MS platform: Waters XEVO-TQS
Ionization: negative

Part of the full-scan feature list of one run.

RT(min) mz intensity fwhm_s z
7.95 133.158 4.8e6 58 -
7.95 210.753 4.5e6 16 -
7.95 211.201 4.1e6 11 -
7.95 211.137 4.1e6 13 -
7.95 252.941 4.0e6 13 -
7.95 210.817 4.0e6 13 -
7.95 253.005 3.8e6 24 -
7.95 252.877 3.5e6 13 -
7.95 210.881 3.5e6 34 -
7.95 190.010 3.5e6 18 -
7.95 252.813 3.5e6 45 -
7.95 210.945 3.4e6 18 -
7.95 189.818 3.3e6 40 -
7.95 211.265 3.2e6 16 -
7.95 211.009 2.8e6 42 -
7.95 264.657 2.4e6 69 -
7.95 232.839 2.3e6 29 -
7.95 240.842 2.3e6 18 -
7.99 132.838 7.3e6 37 -
7.99 132.774 6.9e6 40 -
7.99 132.902 6.3e6 40 -
7.99 132.518 6.0e6 21 -
7.99 132.582 5.2e6 34 -
7.99 116.704 3.4e6 13 -
7.99 132.454 2.6e6 42 -
7.99 236.745 2.5e6 21 -
7.99 133.351 2.4e6 26 -
7.99 189.690 2.3e6 21 -
8.04 133.030 6.6e6 53 -
8.04 132.646 5.7e6 45 -
8.04 132.710 5.4e6 37 -
8.04 132.966 5.4e6 45 -
8.04 211.073 3.4e6 40 -
8.04 114.528 3.1e6 18 -
8.04 114.592 2.2e6 16 -
8.17 133.223 4.7e6 50 -
8.17 293.081 2.2e6 47 -
8.21 194.812 6.1e6 92 -
8.21 116.769 2.9e6 105 -
8.26 194.876 6.1e6 13 -
8.26 78.674 2.4e6 37 -
8.26 78.802 2.4e6 40 -
8.26 265.361 2.1e6 53 -
8.30 78.610 3.7e6 24 -
8.30 78.738 3.2e6 24 -
8.30 78.866 2.5e6 50 -
8.34 197.052 6.4e6 11 -
8.34 197.116 5.7e6 11 -
8.34 196.668 5.6e6 11 -
8.34 197.180 5.1e6 11 -
8.34 196.860 4.9e6 16 -
8.34 196.732 3.9e6 13 -
8.34 196.988 3.8e6 13 -
8.34 196.924 3.6e6 24 -
8.34 196.796 3.5e6 29 -
8.34 197.244 3.3e6 24 -
8.34 196.604 3.0e6 11 -
8.34 196.540 2.8e6 24 -
8.34 191.226 2.2e6 45 -
8.34 197.308 2.1e6 26 -
8.39 79.122 2.5e6 61 -
8.39 173.300 2.5e6 42 -
8.43 79.186 2.7e6 26 -
8.43 217.219 2.6e6 29 -
8.43 79.058 2.5e6 34 -
8.43 78.930 2.3e6 55 -
8.43 78.546 2.2e6 55 -
8.48 191.354 2.4e6 21 -
8.52 209.088 2.6e6 61 -
8.56 191.162 3.6e6 37 -
8.56 190.778 3.5e6 26 -
8.61 195.132 4.8e6 32 -
8.61 191.098 3.9e6 42 -
8.61 191.034 3.5e6 53 -
8.61 194.427 3.5e6 29 -
8.61 195.580 2.4e6 11 -
8.65 194.748 6.0e6 47 -
8.65 172.916 3.9e6 26 -
8.65 190.970 3.6e6 42 -
8.70 116.897 3.3e6 13 -
8.70 211.009 3.2e6 11 -
8.70 190.842 2.9e6 24 -
8.70 133.223 2.7e6 18 -
8.74 132.710 3.3e6 16 -
8.74 210.689 3.0e6 21 -
8.74 210.625 2.2e6 76 -
8.78 265.105 2.5e6 18 -
8.83 194.555 5.1e6 47 -
8.83 190.714 4.1e6 32 -
8.83 190.906 3.6e6 24 -
8.83 154.798 2.4e6 82 -
8.87 190.650 2.8e6 53 -
8.87 208.768 2.7e6 21 -
8.87 190.586 2.6e6 40 -
8.87 233.096 2.5e6 16 -
8.87 286.551 2.3e6 18 -
8.87 208.832 2.2e6 32 -
8.92 208.960 2.9e6 29 -
8.96 172.980 4.1e6 40 -
8.96 172.532 3.3e6 63 -
8.96 286.743 2.6e6 29 -
8.96 232.839 2.5e6 13 -
9.00 172.852 4.7e6 37 -
9.00 172.660 4.6e6 53 -
9.00 172.724 4.3e6 71 -
9.00 172.596 3.6e6 63 -
9.00 116.961 3.3e6 55 -
9.00 172.468 2.9e6 71 -
9.00 117.025 2.5e6 37 -
9.05 173.108 5.3e6 16 -
9.05 173.236 3.4e6 40 -
9.05 155.054 2.6e6 47 -
9.05 154.606 2.6e6 61 -
9.05 208.576 2.2e6 84 -
9.05 154.542 2.2e6 61 -
9.09 173.044 5.1e6 45 -
9.09 173.300 2.7e6 32 -
9.13 173.172 3.2e6 42 -
9.13 233.031 2.7e6 16 -
9.13 154.990 2.6e6 18 -
9.18 195.004 5.6e6 24 -
9.18 155.118 2.6e6 47 -
9.18 154.670 2.5e6 21 -
9.18 195.260 2.3e6 26 -
9.18 155.182 2.3e6 40 -
9.22 195.196 2.9e6 37 -
9.22 208.896 2.8e6 63 -
9.27 217.091 2.2e6 37 -
9.31 194.940 6.1e6 26 -
9.31 154.926 3.1e6 34 -
9.31 265.233 2.4e6 92 -
9.35 154.862 3.4e6 40 -
9.35 154.734 2.6e6 63 -
9.40 117.089 2.6e6 97 -
9.44 155.246 2.4e6 18 -
9.44 632.348 2.1e6 21 -
9.84 140.585 2.4e6 16 -
9.88 265.361 2.5e6 21 -
10.10 266.833 2.4e6 55 -
10.19 282.582 2.2e6 18 -
10.32 479.363 3.8e6 161 -
10.32 452.222 2.7e6 34 -
10.36 284.438 2.3e6 45 -
10.41 179.767 2.6e6 111 -
10.41 480.003 2.2e6 68 -
10.41 576.148 2.1e6 50 -
10.45 179.575 2.3e6 92 -
10.50 451.070 5.1e6 84 -
10.50 422.008 2.2e6 40 -
10.54 266.705 3.5e6 16 -
10.54 479.683 3.0e6 13 -
10.54 172.468 2.5e6 34 -
10.54 479.875 2.2e6 55 -
10.54 479.811 2.2e6 76 -
10.63 451.582 4.0e6 40 -
10.67 283.798 2.6e6 76 -
10.67 480.131 2.6e6 108 -
10.67 576.276 2.2e6 55 -
10.67 114.656 2.2e6 21 -
10.72 479.235 5.7e6 32 -
10.72 479.427 4.0e6 92 -
10.72 180.215 2.1e6 45 -
10.76 179.703 3.4e6 11 -
10.76 311.326 2.7e6 58 -
10.76 479.939 2.7e6 37 -
10.76 479.747 2.4e6 42 -
10.80 632.284 3.1e6 18 -
10.80 633.500 2.2e6 29 -
10.85 477.763 7.5e6 74 -
10.85 339.301 2.2e6 37 -
10.89 452.542 2.4e6 34 -
10.89 576.596 2.3e6 26 -
10.89 265.297 2.2e6 97 -
10.94 479.491 5.1e6 53 -
10.94 451.454 3.5e6 137 -
10.94 477.635 2.9e6 69 -
10.94 480.195 2.9e6 61 -
10.94 452.478 2.4e6 103 -
10.94 292.825 2.3e6 32 -
10.98 450.366 1.4e7 95 -
10.98 477.827 7.1e6 174 -
10.98 632.092 3.0e6 53 -
10.98 479.555 2.9e6 126 -
10.98 284.246 2.3e6 74 -
10.98 452.158 2.3e6 84 -
10.98 240.842 2.3e6 21 -
10.98 480.451 2.2e6 71 -
10.98 451.966 2.2e6 108 -
10.98 451.774 2.1e6 66 -
11.02 450.814 5.8e6 61 -
11.02 451.902 3.0e6 58 -
11.02 324.897 2.5e6 29 -
11.07 452.350 2.6e6 55 -
11.11 451.198 5.1e6 47 -
11.11 498.567 3.0e6 21 -
11.11 135.463 2.4e6 16 -
11.15 451.518 3.8e6 61 -
11.15 150.445 3.1e6 45 -
11.15 632.412 2.5e6 84 -
11.15 452.030 2.3e6 126 -
11.20 452.286 2.7e6 84 -
11.20 499.079 2.2e6 103 -
11.20 399.027 2.2e6 24 -
11.24 198.973 2.6e6 21 -
11.24 180.279 2.4e6 84 -
11.24 480.323 2.4e6 103 -
11.24 397.042 2.4e6 26 -
11.24 576.340 2.2e6 55 -
11.29 449.597 4.1e6 34 -
11.29 632.476 2.6e6 50 -
11.29 396.850 2.3e6 42 -
11.33 180.343 2.3e6 92 -
11.42 477.891 8.7e6 184 -
11.42 240.970 2.6e6 16 -
11.46 119.073 6.7e6 58 -
11.46 632.220 3.3e6 21 -
11.46 119.329 3.2e6 121 -
11.46 632.156 2.8e6 26 -
11.46 479.747 2.2e6 16 -
11.51 478.467 8.1e6 142 -
11.51 338.917 2.8e6 134 -
11.51 498.311 2.7e6 42 -
11.51 424.888 2.2e6 16 -
11.51 179.639 2.1e6 95 -
11.55 284.246 3.6e6 32 -
11.55 283.990 3.4e6 47 -
11.55 420.663 2.8e6 50 -
11.59 76.497 5.8e6 47 -
11.59 197.244 3.1e6 29 -
11.59 283.926 2.3e6 95 -
11.64 94.808 1.4e7 134 -
11.64 76.753 9.3e6 18 -
11.64 76.945 8.8e6 40 -
11.64 76.881 8.2e6 69 -
11.64 76.625 7.8e6 84 -
11.64 77.073 7.2e6 97 -
11.64 118.561 3.7e6 40 -
11.64 310.685 3.6e6 37 -
11.64 632.348 2.2e6 45 -
11.64 576.084 2.2e6 45 -
11.68 94.744 1.1e7 105 -
11.68 95.192 1.1e7 129 -
11.68 95.256 7.1e6 119 -
11.68 118.945 6.2e6 119 -
11.68 94.424 5.9e6 103 -
11.68 95.320 4.8e6 16 -
11.68 154.414 3.7e6 90 -
11.68 498.951 2.5e6 29 -
11.68 94.360 2.4e6 37 -
11.68 292.825 2.3e6 24 -
11.73 94.936 1.3e7 79 -
11.73 94.872 1.2e7 105 -
11.73 95.000 1.2e7 111 -
11.73 95.128 1.1e7 116 -
11.73 94.680 1.0e7 116 -
11.73 94.488 9.3e6 76 -
11.73 324.641 2.6e6 124 -
11.73 452.094 2.4e6 111 -
11.73 293.081 2.3e6 66 -
11.77 118.689 5.2e6 116 -
11.77 325.089 4.4e6 134 -
11.77 197.116 4.2e6 50 -
11.77 311.262 3.9e6 55 -
11.77 137.192 2.6e6 21 -
11.77 156.463 2.3e6 18 -
11.77 498.823 2.1e6 63 -
11.86 136.168 3.6e6 161 -
11.86 324.961 3.5e6 134 -
11.90 94.616 9.4e6 124 -
11.90 119.009 6.0e6 95 -
11.90 118.625 5.3e6 50 -
11.90 265.233 3.9e6 61 -
11.90 479.619 3.1e6 121 -
11.90 221.124 2.1e6 42 -
11.95 154.542 5.3e6 40 -
11.95 154.478 3.4e6 105 -
11.95 180.151 3.3e6 179 -
11.95 398.771 3.0e6 34 -
11.95 498.759 2.5e6 124 -
11.95 292.889 2.3e6 97 -
11.95 136.232 2.2e6 58 -
11.99 325.281 4.0e6 84 -
11.99 339.365 3.1e6 84 -
11.99 498.695 2.9e6 74 -
11.99 310.621 2.7e6 34 -
11.99 199.037 2.2e6 21 -
12.03 173.108 8.9e6 142 -
12.03 76.689 8.5e6 87 -
12.03 196.924 4.4e6 42 -
12.03 265.105 4.3e6 103 -
12.03 310.749 3.9e6 79 -
12.03 292.825 3.4e6 47 -
12.03 451.710 3.1e6 42 -
12.03 283.862 2.9e6 142 -
12.03 177.014 2.1e6 82 -
12.08 156.847 5.6e6 74 -
12.08 264.657 3.7e6 87 -
12.08 196.732 3.7e6 87 -
12.08 196.988 3.7e6 169 -
12.08 632.476 2.7e6 26 -
12.08 421.368 2.5e6 34 -
12.08 421.880 2.2e6 26 -
12.08 424.888 2.1e6 21 -
12.12 118.881 5.9e6 69 -
12.12 156.655 4.3e6 174 -
12.12 255.758 3.9e6 37 -
12.12 479.171 3.8e6 148 -
12.12 293.145 3.8e6 50 -
12.12 296.858 2.7e6 71 -
12.12 338.597 2.1e6 37 -
12.16 76.433 5.6e6 61 -
12.16 135.911 4.1e6 50 -
12.16 478.979 3.9e6 158 -
12.16 264.977 3.8e6 50 -
12.16 265.297 3.5e6 18 -
12.16 424.952 2.4e6 45 -
12.16 155.310 2.3e6 34 -
12.16 296.730 2.1e6 29 -
12.21 77.201 5.2e6 69 -
12.21 325.345 3.0e6 100 -
12.21 198.845 2.9e6 34 -
12.21 256.526 2.7e6 61 -
12.21 256.718 2.6e6 24 -
12.25 156.975 6.3e6 50 -
12.25 135.655 4.4e6 69 -
12.25 264.913 3.5e6 97 -
12.25 420.663 3.3e6 66 -
12.25 452.286 3.2e6 34 -
12.25 154.350 2.5e6 18 -
12.25 292.633 2.3e6 18 -
12.25 325.473 2.3e6 42 -
12.30 325.217 5.0e6 29 -
12.30 157.103 4.5e6 129 -
12.30 157.167 4.1e6 74 -
12.30 156.527 3.6e6 142 -
12.30 256.590 3.3e6 24 -
12.30 157.295 3.1e6 63 -
12.30 421.176 3.1e6 111 -
12.30 156.463 2.9e6 58 -
12.30 118.497 2.8e6 119 -
12.30 293.017 2.7e6 84 -
12.30 452.414 2.6e6 32 -
12.30 425.336 2.3e6 21 -
12.30 199.101 2.2e6 24 -
12.34 154.990 5.5e6 105 -
12.34 156.783 5.5e6 121 -
12.34 310.877 3.3e6 116 -
12.34 325.409 3.2e6 63 -
12.34 141.289 2.5e6 13 -
12.34 176.694 2.3e6 21 -
12.34 480.387 2.3e6 45 -
12.34 339.493 2.3e6 18 -
12.34 499.015 2.2e6 58 -
12.38 77.009 8.4e6 87 -
12.38 77.137 8.1e6 61 -
12.38 76.817 7.5e6 37 -
12.38 339.173 3.6e6 76 -
12.38 339.237 3.3e6 129 -
12.38 339.301 3.1e6 95 -
12.38 398.835 2.9e6 97 -
12.38 116.769 2.9e6 53 -
12.38 117.025 2.6e6 24 -
12.43 196.860 4.5e6 71 -
12.43 197.052 4.3e6 163 -
12.43 311.390 3.2e6 166 -
12.43 264.593 3.0e6 100 -
12.43 198.909 2.7e6 161 -
12.43 220.932 2.4e6 71 -
12.43 175.157 2.2e6 47 -
12.47 173.044 7.7e6 140 -
12.47 154.734 6.1e6 61 -
12.47 264.785 3.5e6 171 -
12.47 421.304 3.4e6 121 -
12.47 135.591 3.1e6 82 -
12.47 420.727 3.0e6 76 -
12.47 283.990 2.7e6 140 -
12.47 232.839 2.5e6 45 -
12.47 268.818 2.4e6 45 -
12.47 240.778 2.2e6 24 -
12.52 76.561 6.7e6 100 -
12.52 172.532 5.8e6 150 -
12.52 155.118 5.5e6 79 -
12.52 157.231 4.0e6 145 -
12.52 324.769 3.7e6 158 -
12.52 311.198 3.7e6 34 -
12.52 421.240 3.5e6 45 -
12.52 498.823 2.9e6 53 -
12.52 324.577 2.8e6 76 -
12.52 421.047 2.7e6 113 -
12.52 116.961 2.6e6 66 -
12.52 241.162 2.4e6 21 -
12.56 172.788 8.5e6 55 -
12.56 172.916 7.8e6 134 -
12.56 172.724 7.7e6 95 -
12.56 172.660 7.2e6 82 -
12.56 172.596 6.5e6 92 -
12.56 154.798 5.2e6 111 -
12.56 155.182 3.9e6 105 -
12.56 324.705 3.7e6 84 -
12.56 284.182 3.4e6 134 -
